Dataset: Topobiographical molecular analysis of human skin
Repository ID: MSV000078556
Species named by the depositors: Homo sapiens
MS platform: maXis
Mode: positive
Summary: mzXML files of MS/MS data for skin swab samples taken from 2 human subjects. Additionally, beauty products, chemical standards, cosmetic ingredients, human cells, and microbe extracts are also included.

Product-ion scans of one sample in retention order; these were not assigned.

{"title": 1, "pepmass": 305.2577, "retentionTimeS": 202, "productMz": [181.0591, 185.0119, 189.0403, 189.2400, 205.9727, 207.0703, 220.9416, 226.7652, 246.0301, 249.2320, 260.9435, 261.0656, 263.9110, 273.0818, 285.2842, 287.2057, 287.9174, 303.0449, 303.1973], "int": [47, 60, 43, 43, 37, 42, 31, 49, 56, 41, 45, 39, 61, 44, 49, 39, 28, 100, 49]}

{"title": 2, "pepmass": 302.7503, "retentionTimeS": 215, "productMz": [127.9392, 207.2134, 217.1091, 218.8564, 221.1456, 228.0189, 232.0399, 237.2007, 240.1537, 241.7993, 247.2421, 251.1699, 254.8525, 259.0674, 264.0758, 265.1454, 266.2783, 271.2017, 280.0410, 283.1851, 284.2102, 285.1835], "int": [45, 54, 36, 43, 70, 42, 51, 42, 50, 38, 44, 46, 53, 58, 41, 50, 42, 66, 47, 100, 57, 44]}

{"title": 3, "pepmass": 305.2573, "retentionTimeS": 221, "productMz": [111.0455, 140.1123, 158.9447, 173.0668, 185.0714, 186.0739, 202.8928, 210.8712, 214.1097, 219.1978, 220.0585, 224.8285, 229.0833, 241.0545, 264.9039, 265.1532, 280.1808, 303.0449, 303.1107, 303.2285], "int": [26, 73, 53, 64, 64, 59, 74, 70, 56, 100, 69, 25, 74, 73, 40, 59, 60, 77, 73, 59]}

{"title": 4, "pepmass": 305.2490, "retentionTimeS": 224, "productMz": [107.9693, 119.9793, 150.9803, 153.9050, 181.1983, 183.9610, 186.0088, 189.0266, 195.0988, 201.9957, 207.0531, 224.8911, 238.1636, 245.9022, 247.0294, 254.0942, 259.0930, 276.0776, 276.9739, 303.1107, 303.3324, 305.2522], "int": [61, 71, 39, 49, 77, 39, 55, 50, 59, 50, 71, 76, 77, 27, 83, 94, 63, 82, 100, 54, 61, 87]}

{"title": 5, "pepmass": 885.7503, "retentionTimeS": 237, "productMz": [321.2166, 322.2177, 337.2090, 339.2287, 340.2288, 357.2461, 485.1517, 557.0411, 601.1827, 602.2220, 603.4773, 604.4878, 620.4962, 652.1171, 670.2933, 758.7731, 770.0241, 807.5657, 811.2608, 858.0359, 859.4406, 860.9048], "int": [100, 26, 11, 89, 26, 18, 12, 12, 12, 13, 97, 33, 12, 10, 12, 11, 10, 15, 13, 14, 15, 12]}

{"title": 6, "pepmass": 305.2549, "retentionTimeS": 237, "productMz": [135.8416, 222.0427, 223.0456, 223.1169, 235.1436, 243.1032, 243.9598, 244.8927, 251.7944, 262.2271, 263.0264, 265.1079, 284.8544, 289.8070, 300.7709, 303.1453, 303.2354, 305.2518], "int": [12, 17, 12, 23, 14, 23, 6, 16, 10, 17, 12, 14, 14, 11, 8, 13, 10, 100]}

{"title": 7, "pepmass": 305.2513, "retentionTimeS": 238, "productMz": [77.0756, 110.9784, 173.0982, 189.0457, 200.1259, 205.9841, 217.1062, 223.0753, 225.9124, 234.1261, 237.0292, 240.0859, 245.1106, 249.0718, 256.8791, 259.7786, 264.0920, 267.0708, 272.9240, 282.0015, 287.2023], "int": [76, 26, 64, 81, 85, 72, 89, 57, 54, 76, 61, 47, 69, 58, 93, 100, 68, 93, 53, 53, 65]}

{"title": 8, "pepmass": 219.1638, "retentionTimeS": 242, "productMz": [120.0839, 127.1173, 128.1193, 139.0807, 143.1087, 162.9872, 176.0072, 178.9616, 179.1053, 188.8489, 197.0484, 199.0665, 201.0470, 201.1119, 201.1525, 201.9788, 208.0531, 217.1099, 219.1625], "int": [8, 11, 11, 9, 8, 8, 10, 9, 8, 5, 9, 7, 10, 5, 26, 10, 9, 100, 6]}

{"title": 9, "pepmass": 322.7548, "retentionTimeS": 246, "productMz": [143.1063, 163.0405, 167.1533, 177.1754, 209.1936, 247.2469, 248.2524, 265.0431, 265.2555, 266.1744, 266.2598, 277.1015, 278.1005, 279.1231, 283.2686, 285.0424, 285.1667, 285.2829, 297.9147, 321.1396, 321.2136, 321.2528], "int": [12, 16, 13, 14, 12, 34, 13, 15, 65, 15, 26, 42, 13, 13, 100, 12, 12, 14, 12, 25, 27, 19]}

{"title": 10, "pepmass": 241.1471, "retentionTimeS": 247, "productMz": [99.0475, 127.1171, 170.0449, 170.1201, 171.0059, 171.0371, 177.1145, 178.9669, 178.9855, 179.1239, 181.0912, 181.8736, 188.1302, 199.0750, 215.9881, 220.0880, 222.9714, 226.1217, 226.1839, 236.1054, 237.0292, 241.1478], "int": [13, 13, 14, 12, 15, 11, 12, 24, 13, 12, 12, 14, 13, 11, 13, 12, 12, 13, 12, 13, 12, 100]}

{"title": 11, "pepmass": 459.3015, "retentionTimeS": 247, "productMz": [84.0634, 123.1348, 124.0369, 149.0630, 177.0139, 185.2230, 185.9275, 235.0095, 241.1468, 242.1474, 243.1526, 264.1928, 266.1582, 279.1629, 291.2241, 305.2302, 364.1302, 375.1930, 375.9562, 414.1614, 414.2707, 414.9632], "int": [10, 9, 10, 9, 11, 9, 11, 11, 100, 21, 25, 10, 10, 13, 9, 10, 10, 9, 13, 11, 10, 14]}

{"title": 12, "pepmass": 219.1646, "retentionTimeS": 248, "productMz": [94.9459, 97.9935, 99.0178, 99.0436, 101.9526, 127.0768, 127.1131, 128.1189, 151.0781, 161.9959, 175.9465, 176.9848, 186.1119, 191.0171, 196.9172, 201.1527, 202.1499, 205.8842, 205.9527, 207.0245, 216.9157, 217.1098], "int": [13, 13, 8, 14, 13, 10, 27, 17, 12, 6, 12, 11, 13, 12, 16, 49, 13, 14, 5, 12, 13, 100]}

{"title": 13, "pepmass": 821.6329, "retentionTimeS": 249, "productMz": [149.0752, 183.0744, 217.0534, 219.0961, 219.1360, 227.0977, 235.8487, 245.1137, 321.2166, 322.2217, 332.0148, 339.2268, 339.3832, 401.1386, 478.2632, 539.3680, 540.3733, 541.1948, 541.3812, 605.4575, 729.4976, 735.8397], "int": [9, 15, 10, 12, 10, 8, 9, 9, 20, 8, 8, 12, 9, 11, 10, 100, 28, 9, 14, 14, 11, 12]}

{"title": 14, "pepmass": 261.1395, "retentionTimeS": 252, "productMz": [115.9699, 116.9314, 121.0317, 137.1010, 160.8688, 162.9771, 177.9997, 178.9696, 203.0373, 203.0685, 227.0708, 233.0074, 238.1206, 241.1101, 246.0301, 248.1874, 250.7981, 261.1368], "int": [10, 4, 7, 8, 7, 6, 7, 8, 9, 8, 8, 7, 8, 7, 12, 10, 4, 100]}

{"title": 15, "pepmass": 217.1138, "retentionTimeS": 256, "productMz": [88.0392, 92.0286, 106.0927, 114.1054, 118.9185, 120.0381, 145.0185, 156.1015, 176.9848, 201.2558, 217.1109], "int": [6, 7, 9, 4, 10, 6, 7, 11, 9, 11, 100]}

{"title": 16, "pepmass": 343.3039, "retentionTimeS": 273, "productMz": [126.0252, 144.9898, 153.1337, 156.0567, 173.0459, 177.1145, 199.1704, 203.0203, 219.0375, 223.0902, 234.2904, 240.2374, 241.2435, 242.2480, 249.1754, 299.1244, 323.2558, 325.2364, 339.2235, 340.2375, 341.2288, 341.2582], "int": [10, 12, 12, 15, 14, 13, 14, 11, 11, 14, 13, 100, 31, 25, 15, 10, 11, 13, 15, 12, 11, 11]}

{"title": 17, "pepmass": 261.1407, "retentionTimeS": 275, "productMz": [125.0268, 144.8533, 179.1239, 187.9807, 189.8177, 195.9749, 197.0540, 223.0931, 243.0690, 259.1282, 261.1375], "int": [17, 9, 16, 10, 18, 11, 14, 12, 16, 14, 100]}

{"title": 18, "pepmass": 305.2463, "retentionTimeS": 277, "productMz": [115.0741, 128.9852, 135.0223, 139.9922, 143.0754, 189.0485, 205.0232, 223.8662, 224.1073, 235.1192, 245.0764, 246.9919, 261.1878, 266.9050, 268.1738, 275.0310, 276.0941, 282.0115, 285.3044, 300.6847, 303.2111, 303.3705], "int": [83, 86, 62, 74, 90, 60, 75, 57, 72, 71, 32, 54, 62, 46, 47, 69, 74, 100, 54, 51, 72, 39]}

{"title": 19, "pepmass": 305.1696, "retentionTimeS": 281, "productMz": [113.0646, 133.8577, 145.0233, 163.0710, 193.0539, 203.1138, 208.8284, 209.1620, 209.1907, 213.1127, 219.8992, 245.0795, 263.1490, 264.0080, 280.0376, 283.2587, 284.0325, 285.0961, 286.2425, 292.7160, 303.1280, 303.2377], "int": [46, 55, 74, 73, 69, 82, 54, 70, 61, 73, 46, 68, 100, 58, 80, 50, 74, 73, 57, 78, 50, 66]}

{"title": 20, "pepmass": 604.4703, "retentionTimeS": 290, "productMz": [203.8913, 212.1411, 293.1517, 303.8764, 305.2352, 315.9417, 321.2145, 322.2182, 339.2294, 340.2281, 343.2120, 357.2379, 398.1207, 420.1492, 443.3829, 452.7410, 491.2911, 506.5915, 517.5373, 545.6552, 565.2485, 602.4750], "int": [12, 15, 13, 11, 11, 12, 99, 24, 100, 17, 13, 14, 15, 13, 15, 15, 14, 13, 13, 12, 14, 12]}

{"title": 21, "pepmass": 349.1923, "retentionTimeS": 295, "productMz": [109.1027, 126.9804, 154.1025, 167.0419, 193.9587, 203.0061, 209.1936, 252.0249, 255.1161, 259.1730, 265.1532, 307.2663, 307.9536, 308.0338, 313.0811, 317.0776, 318.2474, 321.2100, 339.2275, 347.1586, 347.1993, 349.1902], "int": [14, 12, 11, 11, 15, 11, 9, 13, 12, 13, 9, 10, 13, 15, 10, 13, 13, 12, 13, 10, 13, 100]}

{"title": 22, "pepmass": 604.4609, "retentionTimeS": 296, "productMz": [95.8998, 210.0373, 278.9636, 283.2788, 286.0372, 303.1591, 313.0353, 321.2160, 325.2169, 339.2277, 340.2319, 357.2400, 374.2997, 408.2406, 448.6789, 452.2079, 469.1638, 505.3612, 512.3154, 537.6885, 543.3438, 602.7736], "int": [15, 16, 15, 19, 17, 18, 15, 100, 23, 47, 28, 17, 18, 18, 17, 15, 17, 17, 15, 19, 15, 16]}

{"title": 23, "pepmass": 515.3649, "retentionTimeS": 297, "productMz": [139.0595, 170.0994, 172.1470, 177.9758, 178.0023, 233.1107, 269.1779, 270.1849, 272.0113, 273.1475, 339.2293, 344.1891, 351.2135, 422.7543, 434.1457, 453.1474, 472.3443, 473.2309, 474.2179, 477.3459, 479.2424, 479.3208], "int": [14, 14, 11, 12, 9, 13, 100, 20, 10, 11, 10, 9, 9, 13, 11, 11, 10, 12, 9, 12, 12, 10]}

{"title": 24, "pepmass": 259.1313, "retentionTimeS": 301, "productMz": [102.9733, 115.9698, 123.0840, 126.9804, 140.8147, 147.0495, 155.9499, 180.9788, 188.9992, 200.2047, 219.0005, 223.1347, 223.1674, 229.1646, 233.2018, 238.8854, 240.1691, 241.1070, 246.9919, 252.9319, 257.1214, 257.2483], "int": [62, 78, 65, 100, 81, 80, 71, 78, 73, 66, 72, 87, 70, 95, 73, 61, 70, 72, 65, 68, 73, 72]}

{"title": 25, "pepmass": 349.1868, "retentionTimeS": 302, "productMz": [172.1026, 194.2275, 209.0613, 211.0763, 241.1657, 259.1474, 276.2032, 282.9174, 285.2809, 297.2422, 303.2366, 306.2526, 310.2335, 317.1909, 319.8959, 322.1696, 325.0283, 341.2325, 347.1764, 347.1872, 347.3031, 349.1901], "int": [17, 16, 16, 17, 16, 17, 14, 15, 12, 12, 16, 16, 16, 14, 14, 12, 16, 17, 14, 12, 12, 100]}

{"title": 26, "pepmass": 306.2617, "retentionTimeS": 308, "productMz": [101.9586, 128.9604, 142.0005, 157.8933, 173.1348, 184.9740, 188.0325, 229.0863, 233.0317, 237.1149, 239.9749, 245.0826, 246.9012, 263.1684, 273.1935, 280.9470, 285.1465, 289.1911, 302.8476, 303.3635, 304.0117], "int": [51, 61, 100, 64, 60, 75, 26, 70, 29, 45, 49, 60, 59, 51, 65, 39, 60, 53, 48, 59, 42]}

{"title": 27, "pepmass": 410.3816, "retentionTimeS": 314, "productMz": [143.0897, 169.1642, 179.1506, 209.0728, 263.1813, 283.0646, 297.3245, 321.2133, 322.2181, 325.1825, 338.3463, 339.2285, 340.2355, 350.3495, 357.2397, 358.2428, 370.1860, 376.3285, 377.3226, 393.3562, 394.3634, 410.3816], "int": [10, 11, 10, 13, 12, 11, 12, 23, 15, 10, 23, 47, 16, 19, 16, 10, 10, 11, 14, 31, 12, 100]}

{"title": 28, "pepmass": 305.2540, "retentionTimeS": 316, "productMz": [105.9903, 152.0624, 199.0188, 219.1831, 220.0349, 242.9915, 246.0862, 261.0817, 261.9051, 263.9498, 277.1792, 285.2876, 292.0120, 303.1539], "int": [89, 86, 60, 58, 55, 41, 48, 100, 65, 36, 78, 60, 56, 73]}

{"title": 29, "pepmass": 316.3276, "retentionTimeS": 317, "productMz": [116.9895, 141.0060, 142.9493, 149.0630, 178.1828, 203.0713, 205.7900, 213.9293, 215.1004, 221.9983, 233.0985, 241.0422, 247.0826, 265.1532, 274.1938, 275.1365, 277.9977, 280.0043, 285.8253, 299.1931, 304.9592, 316.3296], "int": [8, 8, 11, 10, 11, 9, 11, 8, 11, 10, 10, 13, 11, 9, 9, 12, 9, 11, 10, 9, 11, 100]}

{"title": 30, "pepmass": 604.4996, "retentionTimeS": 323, "productMz": [110.0709, 164.9125, 177.1013, 199.1816, 209.0699, 268.3367, 298.6876, 320.0276, 321.1277, 321.2143, 322.2205, 324.1504, 325.2034, 339.2278, 349.1664, 357.2372, 368.2483, 452.3898, 556.7313, 565.4471, 580.1033, 601.3632], "int": [10, 11, 11, 12, 14, 9, 9, 10, 10, 100, 22, 11, 11, 50, 10, 11, 10, 11, 12, 11, 10, 11]}

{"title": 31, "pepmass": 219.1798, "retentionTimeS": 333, "productMz": [105.0729, 111.1209, 114.9995, 116.0620, 120.0904, 134.8212, 149.0655, 149.1237, 160.9976, 161.9883, 162.9796, 163.1142, 165.0888, 179.1053, 183.9071, 185.0498, 189.1305, 195.0099, 199.1086, 203.1479, 217.1101, 219.1789], "int": [6, 5, 6, 7, 4, 6, 6, 5, 6, 6, 6, 6, 5, 5, 7, 6, 5, 6, 6, 6, 100, 62]}

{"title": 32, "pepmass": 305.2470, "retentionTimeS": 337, "productMz": [105.0729, 123.1193, 166.9956, 181.0617, 202.9381, 207.9011, 209.0613, 212.2511, 218.8857, 224.2771, 231.8854, 231.9430, 259.9773, 263.1296, 265.2148, 265.2407, 265.7592, 265.9830, 267.1650, 287.2866, 299.7094, 303.1958], "int": [56, 100, 58, 68, 58, 77, 95, 65, 59, 70, 58, 82, 65, 57, 78, 67, 72, 72, 82, 75, 85, 58]}

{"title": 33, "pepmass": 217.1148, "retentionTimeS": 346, "productMz": [100.9969, 132.9066, 134.1293, 139.0103, 140.9517, 145.1551, 167.0419, 176.0810, 179.7927, 181.0698, 181.8655, 193.1092, 197.1293, 201.0442, 201.0752, 215.0952, 215.1295], "int": [58, 48, 61, 49, 61, 63, 53, 45, 32, 56, 53, 100, 72, 46, 43, 63, 59]}

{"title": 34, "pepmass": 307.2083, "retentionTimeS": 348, "productMz": [130.9830, 141.0461, 141.9902, 152.9909, 171.0319, 172.0739, 183.0342, 201.8742, 210.9954, 214.8496, 219.1796, 220.1879, 225.9183, 237.0139, 247.0982, 249.0498, 250.1874, 263.1780, 264.0855, 291.2308, 305.1640, 305.2402], "int": [17, 13, 18, 18, 17, 15, 15, 14, 18, 16, 100, 34, 14, 18, 14, 18, 13, 17, 16, 12, 67, 19]}

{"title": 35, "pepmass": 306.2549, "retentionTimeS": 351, "productMz": [105.0403, 121.0579, 121.0864, 143.0088, 161.1363, 170.0241, 196.2116, 197.0232, 210.9839, 212.9152, 219.1793, 223.0723, 234.1869, 247.0888, 248.1592, 268.1086, 273.1737, 278.8473, 281.0370, 282.1921, 289.2181, 306.2537], "int": [21, 22, 25, 21, 22, 25, 26, 23, 27, 24, 100, 20, 22, 21, 20, 28, 22, 22, 26, 20, 20, 24]}

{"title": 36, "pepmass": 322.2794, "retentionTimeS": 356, "productMz": [76.9464, 111.1188, 124.8579, 126.1011, 143.1087, 174.9874, 177.1678, 185.1708, 201.0103, 210.0229, 210.1988, 223.0694, 223.2387, 247.2488, 260.0928, 265.2578, 266.2613, 274.9980, 277.1030, 277.1560, 305.0078, 322.2778], "int": [15, 15, 16, 17, 20, 16, 22, 16, 14, 14, 15, 14, 15, 36, 17, 87, 15, 15, 19, 15, 14, 100]}

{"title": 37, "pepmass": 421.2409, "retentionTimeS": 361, "productMz": [135.0292, 149.9775, 154.9678, 181.0323, 213.0488, 220.9445, 237.0690, 244.9923, 317.0847, 322.2160, 333.2299, 342.2043, 342.2472, 351.3476, 367.1575, 377.2221, 379.7644, 386.7146, 387.1919, 388.0847, 407.9754, 421.2413], "int": [15, 16, 15, 15, 17, 15, 16, 16, 16, 27, 15, 19, 16, 15, 18, 15, 16, 15, 18, 19, 18, 100]}

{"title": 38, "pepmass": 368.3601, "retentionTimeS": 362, "productMz": [107.9693, 111.0036, 125.1457, 144.1527, 153.0721, 190.0534, 193.1645, 193.2032, 259.1442, 274.0226, 283.1884, 287.7148, 307.2698, 317.3787, 321.1322, 321.2145, 322.1374, 327.2052, 328.2056, 346.2179, 357.2440, 368.3602], "int": [5, 5, 6, 7, 5, 5, 13, 5, 5, 5, 5, 7, 5, 5, 5, 12, 5, 10, 8, 5, 5, 100]}

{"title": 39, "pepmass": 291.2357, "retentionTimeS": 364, "productMz": [104.0641, 154.9827, 171.0111, 195.0432, 202.0862, 204.9662, 206.0668, 209.2022, 211.1023, 218.1566, 219.0564, 219.1818, 226.1874, 233.0924, 233.1592, 248.0088, 249.8855, 249.9232, 269.0898, 270.0270, 289.1295, 291.2349], "int": [11, 17, 13, 15, 16, 16, 16, 12, 19, 14, 15, 17, 15, 16, 14, 16, 11, 12, 12, 16, 16, 100]}

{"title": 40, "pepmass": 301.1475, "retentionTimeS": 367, "productMz": [101.9586, 133.0924, 140.1052, 195.1266, 209.0498, 213.9206, 221.1308, 223.0664, 245.0888, 246.1080, 261.0463, 271.0674, 277.1527, 283.1737, 283.2888, 284.1934, 285.0457, 286.1213, 287.0001, 295.1507, 299.1842, 301.1485], "int": [12, 13, 13, 10, 13, 11, 15, 11, 11, 11, 11, 10, 12, 15, 12, 15, 13, 13, 11, 11, 18, 100]}

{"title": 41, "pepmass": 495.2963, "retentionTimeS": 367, "productMz": [184.9578, 188.0243, 207.0473, 211.0734, 227.2070, 273.9962, 284.8107, 285.2823, 316.1539, 339.2256, 355.2769, 365.1606, 380.2413, 391.2021, 424.7277, 428.2025, 472.1627, 484.2102, 484.3081, 492.7911, 492.8221, 495.2964], "int": [14, 14, 13, 14, 27, 12, 13, 14, 12, 14, 16, 14, 14, 17, 13, 16, 16, 15, 13, 15, 13, 100]}

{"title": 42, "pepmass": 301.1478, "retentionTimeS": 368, "productMz": [94.9982, 143.0920, 161.0681, 161.9022, 177.1198, 203.0656, 219.0564, 231.9036, 245.0826, 246.7325, 247.2483, 259.0097, 260.9049, 261.0945, 262.9070, 265.0981, 282.2842, 283.1899, 283.2286, 299.2137, 299.3509, 301.1451], "int": [13, 13, 12, 12, 11, 11, 11, 11, 11, 11, 11, 12, 13, 12, 12, 12, 19, 14, 12, 11, 11, 100]}

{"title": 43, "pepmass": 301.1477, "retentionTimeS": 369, "productMz": [135.1239, 163.1497, 172.0035, 181.0617, 184.0311, 209.0584, 209.1965, 211.1139, 229.1676, 231.0986, 245.0803, 246.0145, 247.0825, 251.9807, 256.0764, 261.0463, 268.1054, 269.1501, 282.2861, 283.1884, 283.2721, 301.1478], "int": [9, 8, 8, 7, 7, 9, 7, 7, 8, 7, 8, 7, 8, 7, 7, 7, 9, 7, 12, 7, 8, 100]}

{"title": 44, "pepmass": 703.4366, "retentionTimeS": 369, "productMz": [212.0107, 221.1397, 227.1996, 233.0924, 234.0804, 295.1199, 321.2167, 339.2279, 415.1982, 420.4223, 425.2894, 443.1894, 504.2260, 625.0079, 636.1105, 651.4365, 664.3908, 665.4036, 673.4380, 674.3364, 699.4033, 703.4323], "int": [17, 17, 19, 16, 17, 14, 17, 19, 16, 18, 14, 19, 18, 18, 17, 16, 15, 16, 18, 15, 20, 100]}

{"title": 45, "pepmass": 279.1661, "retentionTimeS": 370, "productMz": [91.8779, 93.0369, 103.0016, 130.8806, 149.0283, 150.0319, 158.8319, 194.8683, 219.1713, 220.0555, 220.1831, 233.0726, 236.9435, 246.2360, 249.1189, 253.9768, 255.9841, 261.1909, 265.2666, 277.0401, 277.1348, 277.1878], "int": [11, 13, 17, 11, 100, 10, 13, 10, 11, 10, 11, 18, 11, 12, 11, 16, 9, 9, 9, 14, 10, 11]}

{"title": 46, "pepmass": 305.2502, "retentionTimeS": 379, "productMz": [91.0524, 97.9716, 130.9488, 149.0266, 152.8261, 161.0631, 162.1022, 169.0142, 189.0457, 219.1786, 227.0707, 229.0381, 246.8981, 247.0481, 247.1763, 249.9358, 262.2270, 263.2200, 281.2437, 285.2909, 289.1572, 291.1697], "int": [26, 40, 21, 34, 37, 32, 31, 31, 35, 100, 27, 40, 25, 29, 34, 33, 29, 35, 34, 32, 31, 37]}

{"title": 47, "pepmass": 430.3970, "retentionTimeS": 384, "productMz": [136.9240, 173.0825, 175.0637, 176.1523, 231.1470, 240.2276, 245.1853, 311.3059, 316.1892, 319.2097, 324.3366, 346.2586, 350.2598, 361.6559, 383.2569, 387.1801, 392.1625, 411.2319, 415.2468, 425.2279, 428.4042, 430.3986], "int": [14, 15, 14, 14, 14, 14, 13, 29, 13, 14, 13, 13, 12, 12, 18, 15, 22, 13, 13, 12, 16, 100]}

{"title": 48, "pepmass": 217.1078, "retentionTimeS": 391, "productMz": [118.9944, 133.9354, 150.9118, 150.9778, 157.8908, 160.0701, 177.9997, 190.0424, 198.0099, 198.1499, 215.0391, 215.0858, 217.1100], "int": [7, 6, 7, 8, 8, 9, 7, 9, 7, 7, 7, 6, 100]}

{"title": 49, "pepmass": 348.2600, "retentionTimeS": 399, "productMz": [145.8724, 147.9868, 229.1826, 237.1088, 279.2692, 286.1448, 302.2594, 304.2668, 305.2127, 309.2095, 310.2299, 311.2747, 321.2206, 326.0546, 329.1650, 332.2685, 333.2916, 337.2138, 345.2194, 346.0439, 346.2142, 346.2438], "int": [70, 61, 38, 46, 55, 40, 44, 89, 54, 100, 57, 48, 44, 42, 31, 40, 45, 50, 51, 29, 76, 40]}

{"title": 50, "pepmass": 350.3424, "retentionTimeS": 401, "productMz": [89.0723, 115.9848, 183.0691, 185.0146, 195.0821, 235.1741, 253.1027, 263.1554, 273.1507, 275.0276, 302.9964, 304.2804, 307.1129, 308.0163, 309.2093, 321.3275, 325.0354, 333.3062, 348.1886, 348.2638, 348.2897, 350.3473], "int": [15, 18, 21, 15, 23, 22, 18, 28, 23, 15, 16, 42, 19, 17, 36, 18, 18, 20, 22, 34, 21, 100]}

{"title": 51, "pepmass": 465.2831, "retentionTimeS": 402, "productMz": [173.0197, 218.1801, 224.0537, 230.2196, 255.2440, 258.9745, 270.2068, 288.9780, 318.7053, 321.2349, 335.1934, 357.2515, 375.2122, 385.1594, 385.2258, 417.6740, 427.2893, 442.2075, 454.3010, 456.6938, 462.2726, 465.2852], "int": [16, 17, 16, 17, 19, 16, 20, 19, 16, 18, 18, 16, 21, 19, 18, 18, 17, 17, 23, 17, 17, 100]}

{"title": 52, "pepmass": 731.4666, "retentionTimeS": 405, "productMz": [230.0265, 234.9057, 284.2202, 287.0506, 327.0430, 422.9137, 436.2451, 457.2519, 509.1508, 548.1994, 574.2020, 644.7225, 651.0406, 668.1783, 674.3249, 688.4216, 698.8774, 727.4468, 728.6758, 729.3739, 729.4266, 731.4630], "int": [11, 10, 12, 11, 10, 10, 11, 12, 15, 14, 11, 10, 10, 11, 12, 10, 14, 12, 14, 10, 14, 100]}

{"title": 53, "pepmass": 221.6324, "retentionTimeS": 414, "productMz": [116.9550, 119.0226, 127.1142, 144.0668, 149.0199, 159.0024, 160.9873, 163.1192, 172.0296, 175.0874, 177.0642, 183.0730, 184.0774, 201.0861, 201.1344, 208.0215, 210.1241, 211.9759, 218.1419, 219.0933, 219.1284, 219.1819], "int": [17, 17, 28, 16, 18, 17, 17, 17, 22, 21, 17, 36, 16, 25, 16, 16, 100, 18, 18, 16, 90, 30]}

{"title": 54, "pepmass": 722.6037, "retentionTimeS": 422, "productMz": [98.9347, 219.0947, 221.1397, 241.1533, 266.1257, 293.9321, 351.2768, 364.2629, 366.0721, 367.2575, 368.2568, 378.3424, 379.3470, 380.3467, 381.1066, 626.8589, 638.2040, 663.0316, 665.0612, 667.2635, 677.8738, 701.5668], "int": [5, 5, 5, 6, 5, 5, 5, 5, 6, 9, 10, 100, 22, 5, 6, 5, 5, 5, 5, 6, 5, 5]}

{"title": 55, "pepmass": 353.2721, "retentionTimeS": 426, "productMz": [109.9979, 121.1061, 135.1193, 156.1412, 163.9993, 181.0537, 209.2367, 219.0976, 248.7893, 289.9796, 303.3042, 310.3154, 313.0670, 313.2113, 321.3234, 331.3084, 332.1089, 338.3104, 338.3486, 351.0904, 351.2733, 353.2713], "int": [8, 8, 8, 9, 10, 9, 9, 8, 8, 9, 10, 8, 8, 8, 25, 10, 8, 8, 100, 10, 18, 17]}

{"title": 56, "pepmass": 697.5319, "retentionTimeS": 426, "productMz": [123.8885, 246.1829, 257.0863, 282.1451, 350.2721, 350.3214, 351.2733, 353.2072, 353.2756, 354.2429, 367.2515, 368.2550, 369.2527, 386.2414, 388.2062, 414.2813, 416.3296, 433.7354, 529.9224, 536.3794, 600.4416, 665.4614], "int": [17, 15, 15, 15, 27, 15, 21, 15, 33, 14, 100, 50, 24, 15, 15, 16, 15, 16, 18, 15, 16, 14]}

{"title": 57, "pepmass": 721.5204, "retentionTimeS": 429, "productMz": [217.9715, 227.2043, 250.1842, 282.9976, 293.9252, 357.1500, 364.2607, 367.2535, 378.3034, 378.3400, 379.3433, 380.2568, 381.2722, 440.7181, 475.1668, 537.2550, 552.3752, 597.3313, 678.4953, 718.7662, 719.1769, 721.5184], "int": [15, 25, 17, 15, 15, 15, 15, 20, 27, 73, 24, 15, 30, 15, 15, 15, 14, 15, 15, 17, 15, 100]}

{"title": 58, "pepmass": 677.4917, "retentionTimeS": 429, "productMz": [186.0224, 187.0981, 238.2341, 250.1559, 258.1589, 309.1693, 321.2135, 321.2491, 337.2029, 350.3119, 364.2598, 391.3358, 431.1668, 444.2996, 475.9909, 530.3207, 591.8847, 624.6946, 648.6864, 674.5223, 675.3876, 677.4902], "int": [13, 14, 14, 16, 15, 14, 13, 15, 14, 13, 15, 14, 15, 16, 16, 14, 14, 13, 13, 14, 18, 100]}

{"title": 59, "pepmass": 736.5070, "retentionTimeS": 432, "productMz": [220.9386, 322.2338, 363.2274, 367.2555, 368.2610, 378.3456, 388.2336, 389.1943, 390.3054, 393.2740, 395.2447, 395.3198, 429.3026, 440.9771, 457.2976, 553.3433, 554.3965, 592.0396, 660.8976, 719.9345, 733.4758, 736.5039], "int": [31, 34, 40, 63, 35, 49, 31, 32, 35, 69, 32, 31, 31, 31, 34, 31, 31, 33, 37, 38, 38, 100]}

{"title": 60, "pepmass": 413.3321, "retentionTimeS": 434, "productMz": [133.1016, 148.0013, 151.1538, 213.0574, 218.2065, 279.7381, 284.1565, 311.1624, 311.9489, 338.3689, 339.1926, 339.2220, 357.2853, 357.3718, 368.3589, 369.2642, 371.1796, 373.2383, 377.9371, 379.2374, 411.2802, 413.3324], "int": [14, 14, 15, 15, 17, 14, 13, 15, 14, 17, 15, 26, 16, 15, 15, 16, 24, 19, 19, 16, 20, 100]}
